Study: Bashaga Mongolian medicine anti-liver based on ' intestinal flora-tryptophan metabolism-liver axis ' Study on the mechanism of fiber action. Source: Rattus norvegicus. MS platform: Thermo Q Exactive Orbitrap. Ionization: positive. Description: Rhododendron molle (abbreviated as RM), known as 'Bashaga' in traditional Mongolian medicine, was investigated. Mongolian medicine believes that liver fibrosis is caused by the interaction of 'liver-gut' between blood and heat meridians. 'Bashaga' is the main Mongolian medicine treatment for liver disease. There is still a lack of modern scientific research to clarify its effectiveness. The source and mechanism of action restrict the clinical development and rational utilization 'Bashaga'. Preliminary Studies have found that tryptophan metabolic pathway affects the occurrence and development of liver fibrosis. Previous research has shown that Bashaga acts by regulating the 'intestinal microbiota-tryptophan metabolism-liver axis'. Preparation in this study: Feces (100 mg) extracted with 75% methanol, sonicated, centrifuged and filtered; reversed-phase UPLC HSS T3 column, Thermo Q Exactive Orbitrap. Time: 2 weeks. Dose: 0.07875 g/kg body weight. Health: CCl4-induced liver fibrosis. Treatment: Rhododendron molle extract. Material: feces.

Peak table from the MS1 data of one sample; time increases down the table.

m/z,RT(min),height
200.0919,1.79,3.3e5
308.1270,1.79,3.3e5
242.1023,1.79,3.2e5
262.1286,1.79,3.0e5
232.0928,1.79,3.0e5
222.1336,1.79,3.0e5
101.0602,1.79,3.0e5
260.1240,1.79,2.9e5
172.1081,1.79,2.9e5
274.1033,1.79,2.8e5
249.1081,1.79,2.8e5
340.1603,1.79,2.6e5
263.1601,1.79,2.6e5
305.1342,1.79,2.6e5
306.1547,1.79,2.5e5
294.1548,1.79,2.5e5
155.0814,1.79,2.4e5
140.0820,1.79,2.4e5
281.1245,1.79,2.4e5
188.1031,1.79,2.3e5
248.1493,1.79,2.3e5
400.2077,1.79,2.1e5
305.0066,1.79,2.0e5
139.0391,1.79,1.9e5
199.1078,1.79,1.7e5
156.0656,1.83,2.1e5
319.1500,1.83,1.8e5
173.9849,1.86,2.1e6
172.9772,1.86,1.5e6
127.9796,1.86,1.2e6
146.1540,1.86,5.8e5
247.9433,1.86,5.5e5
111.0237,1.86,5.2e5
134.0394,1.86,4.4e5
167.9634,1.86,3.9e5
129.0203,1.86,3.1e5
121.0078,1.86,3.0e5
142.9912,1.86,2.8e5
202.1074,1.86,2.8e5
161.9733,1.86,2.4e5
159.9623,1.86,2.2e5
218.1387,1.86,2.2e5
171.1129,1.86,2.1e5
200.1282,1.86,2.0e5
216.9669,1.86,1.6e5
184.0718,1.90,1.7e6
145.9899,1.90,6.1e5
104.9638,1.90,6.0e5
149.9610,1.90,4.9e5
141.9527,1.90,4.8e5
150.9690,1.90,2.7e5
144.9975,1.90,2.7e5
159.0131,1.90,2.2e5
139.0182,1.90,1.8e5
152.0819,1.90,1.7e5
171.9591,1.90,1.6e5
114.9718,1.93,2.0e5
162.9926,1.93,1.6e5
157.9740,1.97,2.1e6
142.9592,1.97,1.9e6
111.9688,1.97,1.4e6
140.9618,1.97,1.2e6
287.8888,1.97,1.1e6
160.9726,1.97,1.0e6
145.9545,1.97,9.6e5
163.9650,1.97,9.5e5
176.9594,1.97,8.3e5
160.9697,1.97,6.9e5
100.9322,1.97,6.7e5
158.9489,1.97,6.6e5
305.8993,1.97,6.6e5
259.8943,1.97,5.9e5
114.9566,1.97,5.7e5
158.9723,1.97,4.3e5
144.9823,1.97,4.2e5
199.9754,1.97,3.8e5
177.9798,1.97,3.8e5
117.9800,1.97,2.5e5
178.9598,1.97,2.5e5
159.9754,1.97,2.2e5
274.9013,1.97,1.7e5
160.9644,2.00,2.1e5
130.9819,2.00,1.8e5
427.3572,2.11,9.7e5
283.2631,2.11,3.2e5
297.2789,2.11,3.0e5
357.2787,2.11,2.2e5
212.1030,2.22,1.2e6
271.2631,2.22,2.5e5
295.8707,2.26,3.4e5
277.8600,2.26,2.7e5
217.9747,2.26,2.1e5
199.0165,2.26,1.7e5
254.8886,2.26,1.7e5
161.9697,2.29,2.1e6
246.8622,2.29,7.6e5
136.9533,2.29,6.1e5
141.9634,2.29,4.7e5
148.0606,2.29,4.6e5
172.1082,2.29,3.9e5
